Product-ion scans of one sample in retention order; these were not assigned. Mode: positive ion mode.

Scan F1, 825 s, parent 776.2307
184.1545	11
281.0751	26
297.0515	11
340.9942	15
355.0403	30
371.1544	17
429.1553	27
445.2456	15
502.5557	12
503.1686	42
561.1633	10
653.5172	13
673.2699	11
715.5373	10
716.4876	65
717.4456	21
718.2240	10
740.1299	16
741.2421	100
757.6312	22
758.6983	48
759.6161	19

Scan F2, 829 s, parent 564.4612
221.1944	3
265.1588	9
270.2743	100
270.9127	2
321.2108	3
508.4078	23
546.4860	15

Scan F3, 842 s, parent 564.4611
221.0878	2
237.1588	3
265.1622	8
270.2913	100
288.2845	3
450.2959	2
476.1424	2
507.7035	21
508.3774	96
509.0846	3
536.4301	4
546.4227	23

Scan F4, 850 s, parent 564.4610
221.1146	1
237.1075	3
265.1148	9
270.2536	100
288.2507	2
321.1624	2
382.2222	1
450.2665	2
476.2527	1
507.3325	12
508.3540	89
509.2354	2
536.4026	5
546.3898	24
547.3008	2

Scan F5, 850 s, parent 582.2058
163.0607	2
237.0794	100
238.0799	22
311.0984	11
312.0991	3
355.0704	1

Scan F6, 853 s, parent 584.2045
237.0862	27
238.0694	13
239.0578	14
311.1521	3
312.0781	2
313.0781	3
371.0785	2
372.1122	3
373.1042	4
533.3914	4
534.2422	40
535.1383	100

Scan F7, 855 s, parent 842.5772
96.9229	4
120.1193	5
121.8447	4
142.8524	4
151.1674	5
184.0730	100
221.2122	5
244.9743	4
252.9260	5
262.9031	5
322.9905	5
539.4651	6
621.0943	4
654.4377	5
677.0335	4
783.4408	6

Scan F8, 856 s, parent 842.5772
184.0556	24
403.9270	14
427.3819	13
485.3151	11
522.4403	12
587.7029	11
615.7196	15
702.5801	13
712.3786	13
722.4550	85
724.5728	11
757.4828	38
766.1418	18
771.3041	16
779.6388	11
780.2814	13
782.8530	52
783.5172	100
784.6479	24
806.4808	25
824.0290	48
824.6509	75

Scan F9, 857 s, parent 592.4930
265.1477	1
298.3488	79
299.2545	2
316.3333	1
321.2212	15
574.5092	29
575.4736	2
592.5017	100

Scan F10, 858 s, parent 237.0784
59.0021	1
99.0213	4
103.0754	4
104.0751	100
105.1068	12
109.1461	4
123.0705	3
133.0395	2
138.9453	2
151.0415	4
157.0313	1
170.0153	3
175.1234	8
177.1140	12
180.1894	6
193.1893	1
205.2505	7
208.1891	1
209.1913	3
218.2253	19
219.1445	57

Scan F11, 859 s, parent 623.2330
141.0507	15
143.0829	15
145.1591	19
157.0231	14
159.0731	18
171.1399	25
181.1134	12
185.1373	14
195.0692	14
211.1596	17
239.2284	18
293.2225	14
311.3116	15
313.3346	100
337.3071	46
339.2563	15
367.2194	32
533.5806	47
563.3077	43
565.3329	31
567.3404	46
604.7576	18

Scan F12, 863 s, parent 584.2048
237.0374	19
238.0278	8
239.0453	14
311.0358	2
313.0597	3
357.0851	1
371.1591	2
372.1220	1
373.0520	5
387.1685	2
534.0449	12
535.0876	100
567.4598	2

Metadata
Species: Homo sapiens
Preparation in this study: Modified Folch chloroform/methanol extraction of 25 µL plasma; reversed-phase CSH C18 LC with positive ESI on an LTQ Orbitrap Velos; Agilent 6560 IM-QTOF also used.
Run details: method: LC-MS positive mode, Orbitrap Velos, CSH column; extract: modified Folch chloroform/methanol; material: plasma
Title: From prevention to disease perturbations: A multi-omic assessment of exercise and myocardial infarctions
